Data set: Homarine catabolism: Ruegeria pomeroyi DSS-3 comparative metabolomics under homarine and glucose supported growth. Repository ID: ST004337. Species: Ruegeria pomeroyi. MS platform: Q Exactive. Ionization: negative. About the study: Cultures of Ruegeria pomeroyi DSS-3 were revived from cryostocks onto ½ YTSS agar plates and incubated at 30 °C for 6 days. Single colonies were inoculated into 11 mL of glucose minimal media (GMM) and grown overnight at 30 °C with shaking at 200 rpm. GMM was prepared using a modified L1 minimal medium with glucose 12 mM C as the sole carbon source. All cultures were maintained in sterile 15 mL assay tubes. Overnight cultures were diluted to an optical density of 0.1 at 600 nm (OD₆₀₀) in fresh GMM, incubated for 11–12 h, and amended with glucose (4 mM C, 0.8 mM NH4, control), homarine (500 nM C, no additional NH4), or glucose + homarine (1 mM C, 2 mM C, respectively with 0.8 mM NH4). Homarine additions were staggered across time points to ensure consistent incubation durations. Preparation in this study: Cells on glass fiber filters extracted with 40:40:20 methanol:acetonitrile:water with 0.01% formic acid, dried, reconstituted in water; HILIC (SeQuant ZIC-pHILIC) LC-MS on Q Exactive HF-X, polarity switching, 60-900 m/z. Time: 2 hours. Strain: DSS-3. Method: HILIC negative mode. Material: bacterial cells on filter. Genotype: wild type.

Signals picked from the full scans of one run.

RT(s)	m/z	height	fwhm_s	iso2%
5	99.0552	3.6e5	4	-
5	115.9196	3.0e5	5	-
5	138.0186	2.1e5	24	-
5	115.0390	2.0e5	5	-
5	112.0140	2.0e5	6	-
5	89.0232	1.7e5	5	-
5	123.0077	1.4e5	4	-
5	129.0546	1.4e5	5	-
5	127.0390	1.3e5	4	-
5	148.0149	1.3e5	5	-
5	123.9228	6.6e4	12	-
6	96.9588	3.8e5	4	-
6	124.0870	1.4e5	6	-
6	101.9821	6.4e4	5	-
8	281.2486	3.2e5	6	-
9	117.0181	2.0e5	19	-
9	61.1155	1.3e5	44	-
9	336.3272	1.2e5	127	-
9	76.0109	5.3e4	78	-
10	213.0736	1.5e5	13	-
10	248.9732	1.3e5	43	-
10	272.8834	1.0e5	12	-
10	138.0298	5.6e4	11	-
10	171.1019	4.9e4	17	-
11	99.0188	2.1e5	27	-
11	157.0113	4.8e4	12	-
11	121.0032	3.6e4	12	-
12	206.1626	6.3e4	7	-
13	61.0166	9.5e4	10	-
13	92.0494	9.3e4	68	-
13	225.0889	4.4e4	11	-
15	61.0012	1.5e5	8	-
15	164.0824	3.6e4	6	-
19	474.2858	3.5e4	4	-
24	61.0166	9.9e4	8	-
24	80.0106	6.0e4	36	-
25	102.0549	1.2e5	77	-
26	183.0669	5.7e4	22	-
28	61.0360	1.0e5	45	-
28	157.0112	4.3e4	29	-
